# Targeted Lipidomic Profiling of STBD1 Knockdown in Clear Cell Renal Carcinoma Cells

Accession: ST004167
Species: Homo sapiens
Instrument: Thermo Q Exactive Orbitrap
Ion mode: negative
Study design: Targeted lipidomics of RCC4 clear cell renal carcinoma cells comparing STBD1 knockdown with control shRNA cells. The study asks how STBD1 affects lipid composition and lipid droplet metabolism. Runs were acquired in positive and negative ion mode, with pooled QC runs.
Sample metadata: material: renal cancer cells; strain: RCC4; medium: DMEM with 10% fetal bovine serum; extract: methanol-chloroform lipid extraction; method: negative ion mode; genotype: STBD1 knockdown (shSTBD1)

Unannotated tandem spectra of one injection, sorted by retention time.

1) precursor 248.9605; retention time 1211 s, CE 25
112.9844 (999)

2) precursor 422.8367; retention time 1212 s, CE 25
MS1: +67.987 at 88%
92.9266 (999), 288.7837 (189)

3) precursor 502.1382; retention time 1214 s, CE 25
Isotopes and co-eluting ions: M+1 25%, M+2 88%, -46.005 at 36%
112.9068 (125), 211.1797 (106), 220.8528 (356), 385.9475 (118), 415.1198 (123), 456.1337 (999)

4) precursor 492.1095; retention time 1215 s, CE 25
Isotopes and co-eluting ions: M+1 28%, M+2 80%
220.8535 (289), 305.0918 (60), 324.0453 (55), 383.1034 (187), 456.1321 (999), 463.0025 (74), 492.1086 (331)

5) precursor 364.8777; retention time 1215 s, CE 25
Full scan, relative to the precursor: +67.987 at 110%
92.9266 (999), 102.9553 (623), 170.9439 (122), 228.9012 (216), 314.8252 (114)

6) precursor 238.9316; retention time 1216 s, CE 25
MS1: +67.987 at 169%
96.9961 (37), 102.9555 (999), 112.9841 (80), 118.0399 (32), 154.0628 (36), 171.0884 (34), 195.1391 (112), 206.9412 (55)

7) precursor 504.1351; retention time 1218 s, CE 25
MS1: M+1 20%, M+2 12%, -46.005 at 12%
85.9918 (98), 103.0478 (104), 112.9839 (142), 120.0193 (94), 158.9680 (125), 222.8505 (154), 226.9802 (110), 231.9307 (287), 445.9155 (118), 458.1306 (999)

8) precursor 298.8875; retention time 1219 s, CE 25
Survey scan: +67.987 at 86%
94.9237 (999), 102.9551 (249), 104.9522 (230), 262.8916 (109), 286.9582 (64)

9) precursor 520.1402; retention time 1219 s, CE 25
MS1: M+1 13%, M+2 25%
77.0396 (426), 78.8721 (379), 119.9455 (497), 124.9060 (348), 136.0564 (383), 165.9377 (338), 172.2058 (371), 269.9618 (365), 291.2050 (369), 389.9548 (390), 409.1367 (863), 411.1327 (999), 484.1641 (576)

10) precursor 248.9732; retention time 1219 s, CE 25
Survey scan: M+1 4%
112.9843 (6), 248.9732 (999)

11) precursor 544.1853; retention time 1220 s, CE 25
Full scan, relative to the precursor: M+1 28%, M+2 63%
91.0307 (148), 98.8598 (156), 253.1346 (154), 261.3237 (146), 282.0528 (146), 315.7105 (128), 464.3766 (173), 498.1801 (999)

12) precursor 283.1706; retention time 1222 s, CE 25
107.0487 (289), 163.1118 (216), 248.9596 (126), 283.1667 (999)

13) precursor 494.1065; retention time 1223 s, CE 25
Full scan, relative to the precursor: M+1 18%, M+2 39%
102.9552 (135), 220.8525 (127), 221.9022 (247), 222.8502 (232), 236.1223 (122), 344.2151 (151), 412.8016 (120), 456.1325 (461), 458.1287 (999), 494.1090 (597)

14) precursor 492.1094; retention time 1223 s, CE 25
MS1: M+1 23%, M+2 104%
150.8490 (94), 208.2533 (115), 217.8672 (105), 220.8526 (351), 250.1669 (90), 282.8478 (108), 383.1011 (134), 451.2240 (122), 456.1313 (999), 492.1094 (385)

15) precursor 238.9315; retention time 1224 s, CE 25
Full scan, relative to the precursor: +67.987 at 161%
102.9554 (999), 112.9841 (73), 170.9423 (28), 181.8902 (33), 195.1386 (60), 204.7912 (31), 206.9418 (53), 229.2525 (30)

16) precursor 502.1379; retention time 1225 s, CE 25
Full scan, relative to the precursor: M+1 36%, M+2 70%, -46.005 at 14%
80.1088 (95), 220.8530 (356), 340.7034 (106), 352.6771 (102), 456.1331 (999)

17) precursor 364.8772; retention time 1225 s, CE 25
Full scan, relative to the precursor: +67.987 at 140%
92.9267 (999), 102.9557 (623), 153.9719 (98), 185.0076 (115), 228.9023 (195), 353.9998 (123)

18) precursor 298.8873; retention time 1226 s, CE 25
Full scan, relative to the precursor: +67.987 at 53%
78.0514 (74), 79.0444 (68), 94.9237 (999), 99.9901 (86), 102.9549 (313), 104.9528 (380), 204.8549 (79), 252.9961 (119), 271.0069 (111), 281.8919 (74)

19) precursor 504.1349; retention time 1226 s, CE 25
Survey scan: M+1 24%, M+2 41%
108.9682 (131), 112.9841 (224), 187.9419 (399), 222.8501 (258), 231.9317 (936), 299.9192 (514), 458.1294 (999)

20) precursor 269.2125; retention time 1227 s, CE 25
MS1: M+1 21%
78.9939 (78), 107.0485 (112), 146.8367 (86), 149.0957 (136), 269.2128 (999)

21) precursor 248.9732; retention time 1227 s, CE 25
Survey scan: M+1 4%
112.9844 (13), 248.9731 (999)

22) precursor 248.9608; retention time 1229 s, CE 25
112.9843 (999)

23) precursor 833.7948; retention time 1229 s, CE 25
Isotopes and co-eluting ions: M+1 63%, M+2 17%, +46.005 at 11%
75.9406 (92), 83.0072 (89), 120.0182 (82), 218.1259 (98), 248.9627 (99), 339.2783 (102), 455.9410 (102), 472.6940 (100), 481.1200 (102), 633.5756 (102), 734.7646 (701), 746.7638 (999), 752.7329 (107)

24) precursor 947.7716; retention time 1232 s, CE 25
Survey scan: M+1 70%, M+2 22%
99.9243 (38), 100.9323 (394), 112.9839 (46), 115.9194 (999), 116.9269 (27), 119.0549 (14), 132.9225 (16), 158.9745 (801), 248.9604 (21)

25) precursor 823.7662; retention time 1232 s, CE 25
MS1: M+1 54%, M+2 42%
112.9841 (999), 137.9198 (540), 248.9580 (599), 514.1017 (721), 556.9324 (524), 627.8579 (519)

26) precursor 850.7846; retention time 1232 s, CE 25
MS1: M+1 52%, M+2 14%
102.9555 (518), 112.9843 (557), 129.9654 (79), 141.0786 (77), 180.9723 (126), 238.9314 (914), 248.9597 (449), 306.9197 (999), 316.9474 (219), 374.9084 (385), 391.8383 (90), 403.2488 (91), 442.8949 (157), 510.8844 (116), 738.5569 (81), 741.6864 (86), 763.7446 (98)

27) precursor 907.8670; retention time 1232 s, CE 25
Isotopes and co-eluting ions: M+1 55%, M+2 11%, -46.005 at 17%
88.9115 (398), 112.9840 (658), 171.8508 (368), 204.9359 (370), 437.9211 (406), 543.0775 (374), 551.5648 (454), 734.7662 (999), 758.9816 (431), 861.8494 (658)

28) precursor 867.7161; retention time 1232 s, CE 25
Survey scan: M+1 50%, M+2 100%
78.9174 (999), 112.9841 (117), 166.9624 (51), 200.0286 (56), 214.1749 (62), 375.1545 (60), 474.5744 (59), 628.7552 (57)

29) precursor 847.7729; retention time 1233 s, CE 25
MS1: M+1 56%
89.8978 (220), 112.9842 (999), 114.0647 (234), 199.7609 (225), 202.0721 (244), 229.9144 (335), 248.9595 (492), 258.0410 (256), 316.9479 (395), 378.8297 (255), 618.6583 (279), 760.7415 (258)

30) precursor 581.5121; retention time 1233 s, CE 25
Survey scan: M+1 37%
86.8508 (623), 97.4781 (999), 136.5377 (557), 151.3004 (707), 166.2569 (660), 286.8560 (627)

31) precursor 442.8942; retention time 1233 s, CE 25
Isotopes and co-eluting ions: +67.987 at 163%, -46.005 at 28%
102.9555 (999), 112.9841 (242), 135.1146 (75), 181.8870 (85), 238.9313 (245)

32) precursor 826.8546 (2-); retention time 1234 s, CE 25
84.6665 (130), 91.0499 (142), 108.3197 (170), 112.9843 (999), 145.1089 (135), 180.9725 (272), 248.9599 (652), 316.9478 (521), 353.5513 (152), 384.9350 (256), 426.5642 (170), 452.9209 (297), 588.9036 (240), 646.2712 (157), 761.6410 (152)

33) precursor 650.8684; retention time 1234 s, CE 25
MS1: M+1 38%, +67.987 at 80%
174.9552 (901), 242.9437 (999), 310.9300 (225), 378.9184 (81), 565.3801 (78), 580.9596 (324)

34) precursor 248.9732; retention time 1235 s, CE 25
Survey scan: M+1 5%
112.9844 (38), 248.9731 (999)

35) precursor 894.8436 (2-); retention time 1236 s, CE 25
88.6379 (133), 97.4803 (631), 108.6508 (185), 112.9843 (999), 180.9731 (235), 213.1826 (155), 243.9470 (152), 248.9598 (763), 256.0062 (169), 316.9482 (448), 357.0904 (156), 520.9098 (207), 813.1610 (169)

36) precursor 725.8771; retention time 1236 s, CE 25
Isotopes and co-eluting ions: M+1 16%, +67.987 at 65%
82.1020 (120), 112.9842 (999), 113.9873 (205), 152.8515 (102), 180.9721 (294), 188.9614 (119), 230.8372 (126), 238.0148 (115), 239.1127 (110), 248.9613 (848), 249.9639 (395), 293.3078 (142), 316.9476 (308), 317.9510 (279), 376.6803 (122), 384.9371 (199), 385.9382 (168)

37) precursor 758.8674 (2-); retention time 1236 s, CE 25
97.4743 (259), 97.4812 (581), 97.5313 (126), 99.7725 (150), 112.9843 (999), 120.7908 (131), 180.9728 (207), 248.9615 (576), 316.9484 (421), 346.6774 (158), 455.5425 (141), 520.9114 (153), 979.3719 (147), 1495.4520 (178)

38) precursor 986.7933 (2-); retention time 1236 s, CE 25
80.4658 (225), 97.4795 (398), 112.9839 (977), 125.9252 (210), 131.9061 (212), 211.0961 (244), 238.9309 (347), 248.9611 (244), 306.9192 (999), 374.9102 (277), 442.8952 (314), 453.8881 (241), 510.8820 (255), 580.6998 (460), 580.7893 (387), 737.4378 (384), 779.6722 (281), 808.9059 (209)

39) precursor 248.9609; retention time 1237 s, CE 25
112.9843 (999)

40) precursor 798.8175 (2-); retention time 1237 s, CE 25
88.9989 (92), 95.0130 (99), 97.4808 (353), 112.9839 (169), 136.6423 (83), 199.2072 (78), 254.9173 (267), 321.5483 (86), 322.9039 (924), 362.2189 (90), 390.8922 (973), 458.8796 (999), 521.5445 (85), 526.8693 (636), 594.8563 (176), 629.7406 (90), 652.8723 (111), 705.9061 (88)

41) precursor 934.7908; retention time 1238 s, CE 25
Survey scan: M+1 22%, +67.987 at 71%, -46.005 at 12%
112.9842 (348), 180.9720 (95), 254.9171 (285), 306.9177 (106), 322.9046 (748), 390.8920 (835), 408.9522 (99), 458.8794 (999), 526.8681 (666), 594.8569 (396), 662.8399 (88)

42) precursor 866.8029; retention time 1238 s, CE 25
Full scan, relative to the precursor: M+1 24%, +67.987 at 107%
102.9552 (89), 112.9838 (241), 231.7986 (85), 247.1619 (85), 254.9165 (381), 322.9045 (999), 390.8928 (861), 447.7052 (82), 458.8791 (777), 526.8690 (431), 581.0108 (146), 594.8503 (92)

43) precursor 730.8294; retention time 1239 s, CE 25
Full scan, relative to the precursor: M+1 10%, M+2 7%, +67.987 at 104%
112.9840 (152), 113.9351 (64), 203.2463 (61), 238.9321 (68), 254.9168 (559), 322.9041 (999), 358.8055 (53), 390.8928 (646), 458.8780 (378), 526.8669 (80), 532.8182 (56)

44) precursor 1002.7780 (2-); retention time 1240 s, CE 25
97.4780 (299), 105.5034 (144), 112.9843 (518), 306.9198 (214), 308.8925 (160), 322.9040 (352), 323.5254 (150), 390.8921 (518), 411.1301 (184), 436.8366 (169), 458.8799 (844), 526.8704 (999), 594.8511 (542), 662.8427 (288), 794.9189 (225), 996.1505 (190), 1386.8060 (184), 1772.8815 (215)

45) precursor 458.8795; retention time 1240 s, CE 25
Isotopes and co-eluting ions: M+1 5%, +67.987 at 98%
186.9283 (286), 254.9167 (999), 322.9050 (231), 344.8899 (39), 373.6701 (32)

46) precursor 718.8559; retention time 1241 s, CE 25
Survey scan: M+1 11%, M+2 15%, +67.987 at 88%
112.9841 (239), 128.0285 (144), 174.9558 (551), 242.9435 (999), 298.1713 (122), 310.9310 (447), 322.3925 (120), 334.3287 (148), 378.9167 (209), 393.1297 (118), 580.9302 (474), 694.4332 (133)

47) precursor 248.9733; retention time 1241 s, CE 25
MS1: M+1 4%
112.9843 (29), 248.9732 (999)

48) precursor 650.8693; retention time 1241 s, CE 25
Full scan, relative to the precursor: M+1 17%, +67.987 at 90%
173.9178 (123), 174.9554 (928), 242.9438 (999), 281.0392 (123), 310.9310 (346), 461.7568 (132), 647.4395 (149)

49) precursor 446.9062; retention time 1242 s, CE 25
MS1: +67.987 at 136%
97.4774 (614), 110.0099 (98), 157.7610 (100), 158.5265 (99), 163.2601 (94), 174.9557 (999), 175.7670 (117), 242.9441 (264)

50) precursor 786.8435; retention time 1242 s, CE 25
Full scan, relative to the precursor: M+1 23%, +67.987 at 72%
77.8875 (236), 174.9557 (386), 242.9424 (999), 310.9318 (398), 317.9896 (186), 378.9174 (326), 580.9683 (815), 589.7394 (184)

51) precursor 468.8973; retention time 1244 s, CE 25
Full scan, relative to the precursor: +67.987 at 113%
112.9841 (999), 119.9668 (207), 134.9122 (190), 139.1077 (267), 189.2359 (226), 190.1626 (243)

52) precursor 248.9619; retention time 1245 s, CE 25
112.9844 (999)

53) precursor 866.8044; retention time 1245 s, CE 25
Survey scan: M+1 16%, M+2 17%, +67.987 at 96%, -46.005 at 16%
92.8880 (150), 112.9843 (163), 176.9758 (174), 322.9049 (776), 390.8941 (999), 458.8802 (842), 526.8690 (617), 594.8605 (215), 710.1089 (171)

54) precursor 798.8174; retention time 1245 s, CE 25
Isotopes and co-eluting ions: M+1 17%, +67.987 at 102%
112.9842 (255), 139.9677 (139), 212.7575 (153), 254.9167 (434), 322.9043 (999), 390.8911 (928), 442.8955 (198), 458.8791 (533), 463.7617 (193), 587.1345 (187), 724.0601 (158)

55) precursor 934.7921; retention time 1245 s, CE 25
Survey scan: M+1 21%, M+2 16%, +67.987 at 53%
127.8770 (253), 174.9567 (212), 322.9044 (999), 390.8922 (910), 458.8790 (976), 526.8681 (497)

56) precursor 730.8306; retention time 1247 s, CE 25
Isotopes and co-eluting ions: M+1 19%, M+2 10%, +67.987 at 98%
81.9869 (118), 102.9548 (151), 144.9469 (156), 254.9173 (666), 306.9198 (169), 322.9043 (999), 390.8916 (682), 405.9048 (147), 458.8781 (432), 526.8690 (190)

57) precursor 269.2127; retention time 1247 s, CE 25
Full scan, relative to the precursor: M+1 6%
145.0753 (99), 149.8140 (118), 269.2123 (999)

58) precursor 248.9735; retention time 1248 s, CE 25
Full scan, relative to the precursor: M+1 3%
112.9844 (28), 248.9732 (999)

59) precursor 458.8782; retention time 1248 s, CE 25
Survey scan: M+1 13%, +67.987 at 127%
160.8389 (82), 186.9284 (210), 200.9223 (79), 216.8424 (81), 217.8148 (72), 254.9166 (999), 322.8443 (109), 322.9062 (321), 338.2411 (84), 344.8944 (89), 405.6551 (79)

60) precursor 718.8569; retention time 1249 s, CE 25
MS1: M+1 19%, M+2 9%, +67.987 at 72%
112.9842 (219), 149.0330 (209), 174.9557 (679), 201.1714 (197), 242.9442 (999), 310.9319 (465)

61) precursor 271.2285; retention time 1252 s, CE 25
190.1799 (145), 271.2276 (999)

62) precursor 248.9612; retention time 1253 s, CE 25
112.9843 (999)

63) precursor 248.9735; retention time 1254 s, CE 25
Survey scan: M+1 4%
112.9844 (21), 248.9731 (999)

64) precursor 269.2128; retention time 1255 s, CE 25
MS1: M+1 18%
120.1353 (90), 126.1630 (94), 135.0351 (109), 169.8628 (101), 269.2126 (999)

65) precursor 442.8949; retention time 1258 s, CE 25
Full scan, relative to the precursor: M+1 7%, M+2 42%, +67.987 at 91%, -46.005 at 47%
76.7201 (288), 97.4762 (999), 102.9552 (932), 226.7084 (316)

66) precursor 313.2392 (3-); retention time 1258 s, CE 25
75.0066 (999), 81.7319 (237), 88.2814 (240), 97.4763 (487), 125.9146 (237), 152.9070 (241), 181.3830 (279), 239.5828 (223), 244.8939 (470), 248.9738 (270), 255.2337 (486), 256.1339 (244), 313.2379 (732)

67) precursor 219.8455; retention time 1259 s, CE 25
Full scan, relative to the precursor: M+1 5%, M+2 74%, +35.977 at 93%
129.8661 (199), 160.8406 (276), 161.8565 (85), 219.8449 (999)

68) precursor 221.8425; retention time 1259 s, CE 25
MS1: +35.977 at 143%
123.9012 (156), 162.8380 (165), 221.8418 (999)

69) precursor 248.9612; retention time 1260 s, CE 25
112.9844 (999)

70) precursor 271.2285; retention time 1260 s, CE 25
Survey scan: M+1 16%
102.8980 (194), 174.9567 (200), 253.1802 (273), 271.2277 (999)

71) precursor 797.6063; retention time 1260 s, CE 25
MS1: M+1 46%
121.0928 (683), 149.9330 (712), 149.9466 (736), 321.2204 (864), 355.2259 (999), 572.1978 (811), 771.8912 (859)

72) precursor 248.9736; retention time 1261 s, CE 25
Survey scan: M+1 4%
112.9843 (15), 248.9731 (999)

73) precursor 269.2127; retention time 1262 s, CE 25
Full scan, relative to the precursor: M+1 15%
165.0547 (96), 191.0712 (96), 269.2121 (999)

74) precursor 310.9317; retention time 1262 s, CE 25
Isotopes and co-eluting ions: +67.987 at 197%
97.4761 (81), 97.4813 (67), 102.6657 (49), 146.9604 (91), 174.9553 (999)
